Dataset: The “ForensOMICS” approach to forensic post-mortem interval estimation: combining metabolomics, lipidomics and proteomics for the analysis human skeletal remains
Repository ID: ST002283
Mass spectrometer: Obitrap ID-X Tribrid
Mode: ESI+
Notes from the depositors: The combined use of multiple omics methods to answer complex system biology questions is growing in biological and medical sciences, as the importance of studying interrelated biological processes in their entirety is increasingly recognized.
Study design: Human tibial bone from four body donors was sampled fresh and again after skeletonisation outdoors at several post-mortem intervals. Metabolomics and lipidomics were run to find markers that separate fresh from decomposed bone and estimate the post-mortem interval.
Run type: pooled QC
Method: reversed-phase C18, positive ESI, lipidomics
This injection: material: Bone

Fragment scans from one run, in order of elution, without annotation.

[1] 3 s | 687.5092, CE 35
87.0438 (31), 89.0594 (100), 109.9977 (26), 111.1202 (26), 133.0855 (57), 134.0158 (26), 205.9968 (27)

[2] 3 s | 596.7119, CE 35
89.0595 (100), 89.0627 (38), 97.0451 (41), 100.9085 (47), 133.0856 (47), 185.8081 (60), 227.2883 (45), 246.2755 (47), 250.7952 (45), 260.2985 (54), 361.6613 (44), 459.1691 (51), 477.7740 (52), 518.8705 (50)

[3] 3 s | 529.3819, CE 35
89.0594 (99), 121.8629 (35), 130.9632 (36), 133.0857 (100), 151.9132 (41), 182.0557 (38), 183.1299 (40), 191.1675 (39), 196.7783 (38), 219.8611 (41), 287.7463 (37), 312.2501 (44), 346.4139 (37), 476.5431 (44)

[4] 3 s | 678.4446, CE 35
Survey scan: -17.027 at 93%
201.1237 (67), 202.1765 (69), 317.3110 (73), 411.1158 (83), 427.1963 (67), 678.4478 (100)

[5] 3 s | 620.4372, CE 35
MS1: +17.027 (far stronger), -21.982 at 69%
83.9644 (15), 89.0594 (53), 133.0857 (34), 142.1203 (14), 143.9026 (13), 147.8106 (14), 165.0903 (29), 233.1893 (30), 273.1499 (15), 277.2155 (27), 603.4094 (42), 615.8735 (16), 620.4404 (100)

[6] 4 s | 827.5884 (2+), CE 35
145.4862 (8), 147.4484 (7), 156.1299 (8), 167.5261 (9), 173.4550 (47), 173.4645 (100), 173.5739 (8), 191.1134 (10), 220.5443 (9), 221.2409 (10), 226.5690 (9), 265.1044 (9), 276.6732 (11), 291.9450 (10), 378.0772 (10), 386.9473 (10), 473.0638 (11), 541.6365 (11), 592.0451 (11), 1232.8972 (12), 1639.7938 (15)

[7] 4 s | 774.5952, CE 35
87.0439 (40), 87.8965 (36), 89.0500 (32), 89.0593 (72), 90.1233 (34), 95.0529 (48), 100.0324 (42), 106.0400 (42), 121.0359 (45), 128.1346 (51), 133.0853 (100), 219.7558 (80), 300.1077 (77), 343.3018 (77), 373.6878 (72), 681.5086 (81), 774.5860 (88)

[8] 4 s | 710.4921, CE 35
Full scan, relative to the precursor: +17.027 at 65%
85.0066 (37), 89.0599 (100), 133.0862 (68), 145.9101 (38), 148.8432 (41), 177.1123 (48), 290.8705 (43), 448.7869 (41), 530.9810 (36), 574.7208 (39)

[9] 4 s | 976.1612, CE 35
98.1177 (46), 100.0443 (54), 101.0435 (56), 148.0016 (64), 153.1324 (71), 193.1537 (83), 223.7961 (77), 243.7793 (97), 311.1720 (89), 517.7366 (87), 697.3983 (100)

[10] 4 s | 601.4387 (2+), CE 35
123.9667 (5), 133.0853 (17), 135.1618 (5), 173.4596 (100), 177.1118 (8), 192.0594 (6), 230.2229 (7), 241.8788 (7), 253.4184 (7), 267.6979 (7), 417.2574 (9), 683.1751 (8)

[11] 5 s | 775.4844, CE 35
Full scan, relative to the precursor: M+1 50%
85.0918 (36), 89.0594 (94), 94.9000 (46), 132.9758 (59), 133.0858 (83), 148.0445 (64), 178.1840 (72), 182.7980 (80), 196.1349 (64), 210.8816 (98), 272.8762 (74), 436.4275 (100), 547.7968 (94)

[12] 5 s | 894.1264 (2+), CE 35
146.6599 (11), 149.7775 (11), 150.1125 (12), 151.1608 (11), 153.0663 (10), 155.1178 (12), 156.8760 (14), 173.4562 (100), 173.4658 (73), 173.8009 (12), 184.3973 (14), 197.0851 (12), 219.2716 (14), 245.8894 (14), 251.4150 (13), 264.9427 (14), 313.1030 (15), 323.7682 (14), 332.2660 (15), 714.0081 (16), 764.8640 (15), 821.3677 (15), 915.6443 (15), 1042.1908 (18), 1474.4512 (22), 1668.6146 (21)

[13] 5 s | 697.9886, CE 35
84.0413 (71), 89.0592 (94), 104.9230 (75), 108.0263 (75), 133.0857 (100), 190.0308 (76), 415.5119 (79), 456.7555 (83)

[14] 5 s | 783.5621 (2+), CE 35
133.0852 (9), 134.4308 (6), 136.0414 (6), 142.9614 (6), 157.3486 (7), 173.4613 (100), 179.5667 (7), 194.9989 (6), 221.7627 (8), 232.2487 (7), 262.2107 (7), 307.2670 (7), 410.2996 (8), 728.2272 (9), 820.5683 (8), 824.1324 (9), 1002.9037 (8), 1122.3014 (9), 1522.0425 (11)

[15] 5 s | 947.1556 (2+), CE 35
173.4578 (100), 173.4669 (22), 186.0706 (12), 190.3840 (10), 223.9248 (11), 242.3198 (13), 622.9345 (14), 1043.0648 (14), 1050.8441 (13), 1159.5696 (16)

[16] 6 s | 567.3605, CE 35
89.0594 (100), 133.0850 (56), 147.8894 (50), 210.9782 (57), 478.5403 (53), 551.9307 (60)

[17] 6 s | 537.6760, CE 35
89.0594 (100), 95.9985 (36), 133.0858 (47), 177.9716 (41), 190.2088 (39), 200.8676 (45), 343.7530 (46), 385.7085 (50), 499.1120 (52), 504.3488 (40)

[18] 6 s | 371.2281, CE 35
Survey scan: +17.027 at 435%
68.8951 (56), 121.0154 (60), 129.0541 (100), 164.9201 (83), 214.8253 (76), 217.7946 (82), 268.2630 (67), 281.1658 (69)

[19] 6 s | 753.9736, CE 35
89.0593 (68), 102.0319 (56), 108.0130 (45), 127.9091 (55), 133.0853 (85), 146.1008 (73), 333.8382 (81), 344.4226 (78), 409.4293 (100)

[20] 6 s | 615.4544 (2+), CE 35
115.2723 (9), 116.7770 (9), 133.0855 (14), 135.8235 (13), 136.7211 (10), 140.8611 (12), 142.7300 (10), 147.3320 (12), 147.3421 (14), 147.3523 (27), 147.3619 (37), 147.3722 (19), 147.3817 (12), 147.3912 (13), 158.7235 (10), 169.0384 (13), 173.4590 (100), 263.7535 (15), 323.8138 (19), 378.8986 (13), 590.4422 (14), 627.0159 (16), 634.5591 (15), 685.0559 (15)

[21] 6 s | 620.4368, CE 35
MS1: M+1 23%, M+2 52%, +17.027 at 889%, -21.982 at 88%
81.9290 (16), 89.0594 (42), 121.0645 (18), 133.0856 (54), 234.2510 (14), 277.2159 (24), 318.8046 (17), 321.1693 (16), 343.0464 (15), 603.4105 (28), 620.4404 (100)

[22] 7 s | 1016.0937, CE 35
149.0198 (74), 163.1386 (68), 168.0777 (71), 447.9587 (97), 455.9970 (89), 520.1029 (87), 533.2138 (100), 669.4906 (97), 769.0047 (97)

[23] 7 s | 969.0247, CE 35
113.1111 (53), 118.8804 (74), 131.8456 (62), 133.0862 (68), 144.1846 (72), 146.1252 (64), 172.9166 (71), 190.9538 (82), 241.2194 (77), 262.9530 (76), 407.1923 (94), 503.2317 (86), 616.1005 (100), 626.6201 (80), 669.9109 (91), 826.7131 (94)

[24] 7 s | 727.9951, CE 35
89.0599 (100), 111.0986 (66), 133.0864 (71), 180.1126 (67), 409.0851 (64)

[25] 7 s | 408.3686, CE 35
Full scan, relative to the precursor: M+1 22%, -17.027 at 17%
71.0853 (46), 89.0595 (63), 93.0572 (38), 97.1075 (41), 133.0860 (40), 195.1226 (100), 242.2184 (48), 267.0834 (42), 303.2623 (41)

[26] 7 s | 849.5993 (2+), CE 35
139.7244 (5), 154.3739 (6), 169.2360 (6), 173.4536 (15), 173.4629 (100), 235.7360 (6), 241.5816 (6), 288.7662 (6), 316.8048 (7), 416.6974 (7), 422.9023 (6), 598.6665 (8), 759.9915 (8), 1100.3497 (8)

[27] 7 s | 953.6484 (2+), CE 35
151.5708 (9), 173.2749 (11), 173.4609 (100), 195.1022 (11), 213.5908 (11), 225.5068 (12), 1081.2812 (15), 1331.4150 (14), 1475.1874 (14), 1650.1774 (19)

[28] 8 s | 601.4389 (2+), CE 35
112.5558 (5), 122.7725 (8), 133.0854 (35), 173.4603 (100), 177.1112 (9), 311.7063 (8), 324.3105 (9), 403.0037 (9), 416.2576 (9), 614.2271 (9), 752.7435 (9), 787.4596 (9), 796.9539 (9), 797.5780 (10)

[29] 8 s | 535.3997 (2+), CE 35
103.5648 (8), 107.9640 (8), 110.4264 (8), 119.2725 (9), 126.9270 (11), 133.0855 (29), 136.8658 (13), 140.1702 (13), 143.9516 (12), 147.3357 (13), 147.3454 (17), 147.3548 (44), 147.3652 (27), 147.3747 (20), 167.2932 (11), 173.4622 (100), 183.6285 (12), 197.4692 (12), 224.7429 (12), 302.6640 (13), 371.6817 (15), 393.9371 (20), 453.0273 (14), 537.3372 (15)

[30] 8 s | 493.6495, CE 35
73.0247 (54), 79.9410 (68), 89.0594 (98), 133.0856 (100), 143.0410 (65), 290.6895 (64), 357.8077 (56)

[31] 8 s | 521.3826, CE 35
72.0773 (48), 88.0964 (52), 89.0595 (94), 105.0698 (64), 133.0861 (100), 162.8370 (51), 164.9198 (82), 184.1813 (55)

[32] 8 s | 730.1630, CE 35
89.0600 (100), 129.1340 (39), 133.0861 (51), 365.6935 (37), 408.9395 (35), 470.5626 (41), 551.7212 (40), 717.8433 (41)

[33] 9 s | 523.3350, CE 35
89.0594 (63), 121.0855 (47), 133.0853 (100), 136.8462 (51), 141.1548 (52), 181.9396 (54), 484.6912 (57)

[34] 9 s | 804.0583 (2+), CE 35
144.5283 (8), 146.9012 (11), 162.7113 (10), 173.4547 (49), 173.4647 (100), 211.6886 (12), 258.4020 (10), 258.8621 (10), 277.4009 (13), 338.2840 (13), 396.5201 (11), 455.0254 (10), 483.0227 (10), 526.6408 (11), 1009.4764 (12), 1028.4449 (11), 1468.5420 (12), 1474.4913 (18)

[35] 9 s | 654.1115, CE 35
89.0594 (100), 131.8869 (51), 133.0854 (74), 190.0978 (52), 195.0699 (53), 210.0128 (49), 453.0406 (52), 488.9453 (47), 525.8244 (49)

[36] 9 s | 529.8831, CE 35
89.0593 (92), 126.9904 (49), 133.0857 (100), 135.8943 (43), 147.0621 (51)

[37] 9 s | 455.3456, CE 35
88.6140 (10), 89.0594 (14), 164.9205 (12), 173.4600 (100), 196.7703 (9)

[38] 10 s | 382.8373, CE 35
65.9378 (8), 65.9510 (8), 75.9480 (8), 98.1052 (8), 115.0751 (14), 133.1672 (10), 146.1879 (8), 158.0319 (9), 164.9201 (100), 284.8698 (13), 318.6932 (9), 318.8946 (9), 344.3498 (8)

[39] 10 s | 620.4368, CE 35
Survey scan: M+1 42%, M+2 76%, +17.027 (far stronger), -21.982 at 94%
89.0593 (64), 98.1326 (18), 100.8939 (18), 133.0002 (21), 133.0858 (41), 142.8199 (19), 177.1114 (21), 209.2447 (19), 233.1900 (16), 237.9388 (19), 277.2159 (43), 349.0104 (17), 491.2819 (25), 603.4086 (50), 620.4398 (100)

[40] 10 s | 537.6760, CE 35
89.0594 (100), 123.0998 (57), 133.0854 (65), 160.9152 (50), 343.8565 (52), 499.2079 (61)
